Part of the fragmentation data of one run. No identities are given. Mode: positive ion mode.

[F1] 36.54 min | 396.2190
- 333.1509 <11>
- 335.1667 <38>
- 337.1821 <66>
- 353.1769 <12>
- 355.1928 <100>
- 373.2057 <10>

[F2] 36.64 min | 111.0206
- 78.9951 <7>
- 88.0048 <46>
- 97.0100 <100>
- 106.0151 <22>
- 111.0208 <11>

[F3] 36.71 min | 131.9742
- 62.9299 <13>
- 86.0971 <27>
- 88.0049 <39>
- 89.0025 <18>
- 90.9039 <12>
- 97.0100 <100>
- 98.0077 <39>
- 100.0247 <6>
- 106.0150 <21>
- 107.0127 <7>
- 115.9642 <17>
- 116.9722 <4>
- 117.9596 <7>
- 121.9663 <14>

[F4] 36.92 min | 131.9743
- 62.9300 <22>
- 78.9998 <6>
- 86.0972 <40>
- 88.0048 <29>
- 89.0027 <18>
- 90.9039 <23>
- 97.0100 <100>
- 98.0078 <31>
- 100.0249 <5>
- 106.0152 <23>
- 107.0131 <8>
- 115.9645 <12>
- 116.9724 <6>
- 117.9599 <6>
- 121.9665 <21>
- 126.9246 <5>

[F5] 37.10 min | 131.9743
- 62.9299 <21>
- 78.9998 <5>
- 86.0971 <44>
- 88.0048 <48>
- 89.0025 <15>
- 90.9038 <35>
- 97.0100 <100>
- 98.0077 <47>
- 100.0250 <5>
- 106.0151 <21>
- 107.0129 <8>
- 108.9142 <6>
- 115.9644 <19>
- 116.9722 <8>
- 117.9596 <8>
- 121.9664 <25>
- 126.9249 <12>

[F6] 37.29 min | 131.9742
- 62.9300 <25>
- 86.0972 <45>
- 88.0049 <45>
- 89.0025 <16>
- 90.9039 <15>
- 97.0101 <100>
- 98.0078 <36>
- 100.0248 <10>
- 106.0154 <19>
- 107.0131 <7>
- 115.9646 <17>
- 117.9599 <8>
- 118.0355 <4>
- 121.9665 <27>
- 126.9245 <5>

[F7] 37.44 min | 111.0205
- 78.9950 <11>
- 88.0048 <41>
- 97.0100 <100>
- 106.0152 <20>
- 111.0209 <14>

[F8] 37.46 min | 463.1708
- 57.0708 <40>
- 58.0742 <13>
- 71.0863 <42>
- 72.0896 <11>
- 80.0171 <5>
- 85.0975 <6>
- 85.1019 <35>
- 86.1049 <12>
- 149.0229 <24>
- 150.0267 <23>
- 151.0289 <6>
- 314.7264 <5>
- 346.3014 <6>
- 383.3149 <9>
- 395.0987 <16>
- 397.1161 <27>
- 417.0894 <8>
- 417.1368 <33>
- 422.1456 <16>
- 435.1494 <100>
- 440.1554 <80>
- 458.1664 <49>

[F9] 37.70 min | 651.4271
- 351.1613 <19>
- 353.1762 <15>
- 369.1720 <11>
- 371.1878 <100>
- 651.4277 <45>

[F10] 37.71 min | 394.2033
- 165.0359 <4>
- 351.1617 <12>
- 353.1769 <12>
- 369.1725 <7>
- 371.1877 <100>

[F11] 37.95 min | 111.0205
- 55.0552 <7>
- 69.0707 <28>
- 78.9952 <9>
- 88.0048 <44>
- 97.0100 <100>
- 106.0152 <21>
- 111.0209 <13>

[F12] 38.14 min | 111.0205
- 55.0552 <14>
- 69.0707 <49>
- 78.9952 <12>
- 88.0048 <47>
- 97.0100 <100>
- 106.0151 <20>
- 111.0208 <19>

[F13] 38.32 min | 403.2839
- 61.0293 <4>
- 129.0183 <100>
- 131.0856 <5>
- 139.0026 <17>
- 157.0132 <40>
- 185.0806 <40>
- 213.0762 <7>
- 217.0347 <7>
- 259.1539 <10>
- 273.0965 <5>
- 403.2836 <7>

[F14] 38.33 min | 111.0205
- 69.0707 <10>
- 78.9950 <8>
- 88.0048 <40>
- 97.0100 <100>
- 106.0151 <22>
- 111.0209 <13>

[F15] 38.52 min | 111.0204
- 69.0707 <7>
- 78.9950 <6>
- 88.0048 <35>
- 97.0100 <100>
- 106.0152 <25>
- 111.0209 <11>

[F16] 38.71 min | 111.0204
- 69.0707 <4>
- 78.9950 <7>
- 88.0048 <42>
- 97.0100 <100>
- 106.0151 <20>
- 111.0208 <9>

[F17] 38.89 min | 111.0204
- 69.0708 <4>
- 78.9952 <8>
- 88.0048 <36>
- 97.0100 <100>
- 106.0151 <25>
- 111.0209 <11>

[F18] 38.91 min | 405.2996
- 51.9422 <5>
- 57.0709 <33>
- 57.0731 <5>
- 67.0193 <6>
- 71.0863 <20>
- 85.1017 <13>
- 97.1248 <7>
- 113.0288 <6>
- 113.8704 <7>
- 113.9902 <6>
- 149.0237 <50>
- 151.0753 <100>
- 191.1065 <9>
- 251.8392 <8>
- 257.9238 <8>
- 387.2886 <12>

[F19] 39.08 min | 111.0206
- 78.9952 <8>
- 88.0048 <33>
- 97.0100 <100>
- 106.0152 <26>
- 111.0209 <9>

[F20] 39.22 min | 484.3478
- 57.0709 <10>
- 71.0863 <9>
- 73.0290 <9>
- 89.0603 <24>
- 92.0075 <7>
- 92.0128 <14>
- 133.0865 <10>
- 199.0997 <7>
- 402.3271 <7>
- 484.3478 <100>

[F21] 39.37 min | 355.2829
- 57.0707 <14>
- 61.0212 <4>
- 67.0548 <5>
- 75.8801 <4>
- 81.0708 <11>
- 85.9522 <5>
- 95.0861 <9>
- 109.1016 <12>
- 123.1181 <5>
- 131.0080 <5>
- 263.2368 <8>
- 355.2819 <100>

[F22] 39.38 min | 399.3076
- 57.0707 <10>
- 61.8901 <3>
- 61.8938 <4>
- 64.9199 <4>
- 71.0862 <11>
- 75.8810 <5>
- 75.9025 <5>
- 111.9037 <5>
- 155.1630 <4>
- 271.2538 <5>
- 281.9758 <5>
- 296.2952 <41>
- 356.8912 <5>
- 399.3084 <100>

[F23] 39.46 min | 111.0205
- 78.9950 <6>
- 88.0048 <30>
- 97.0100 <100>
- 106.0151 <25>
- 111.0209 <8>

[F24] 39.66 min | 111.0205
- 69.0706 <7>
- 78.9951 <8>
- 88.0048 <44>
- 97.0100 <100>
- 106.0151 <18>
- 111.0208 <11>

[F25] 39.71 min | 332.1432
- 57.0711 <44>
- 78.0387 <45>
- 91.0549 <100>
- 150.1793 <47>

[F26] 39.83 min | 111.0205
- 69.0707 <8>
- 78.9950 <6>
- 88.0049 <34>
- 97.0100 <100>
- 106.0152 <27>
- 111.0209 <6>

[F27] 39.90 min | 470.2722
- 51.0788 <4>
- 75.9146 <5>
- 117.0577 <13>
- 144.0446 <6>
- 146.0601 <8>
- 162.0371 <92>
- 190.0322 <100>
- 247.8116 <5>
- 330.1760 <7>
- 470.2735 <13>

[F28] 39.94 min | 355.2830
- 55.0552 <4>
- 57.0708 <12>
- 67.0551 <7>
- 69.0707 <6>
- 71.0863 <5>
- 81.0706 <13>
- 83.0862 <4>
- 95.0859 <8>
- 97.1021 <5>
- 121.1012 <5>
- 163.1476 <4>
- 263.2373 <11>
- 308.3306 <4>
- 337.2725 <5>
- 355.2815 <100>

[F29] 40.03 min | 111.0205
- 69.0707 <5>
- 78.9950 <6>
- 88.0048 <43>
- 97.0100 <100>
- 106.0151 <22>
- 111.0208 <10>

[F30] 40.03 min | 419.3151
- 53.0032 <6>
- 57.0708 <62>
- 71.0863 <100>
- 75.8793 <7>
- 85.1019 <37>
- 92.0106 <8>
- 105.0386 <5>
- 140.0175 <5>
- 149.0232 <84>
- 153.0615 <5>
- 200.0298 <7>
- 264.9825 <6>

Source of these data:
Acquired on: Q Exactive
Sample: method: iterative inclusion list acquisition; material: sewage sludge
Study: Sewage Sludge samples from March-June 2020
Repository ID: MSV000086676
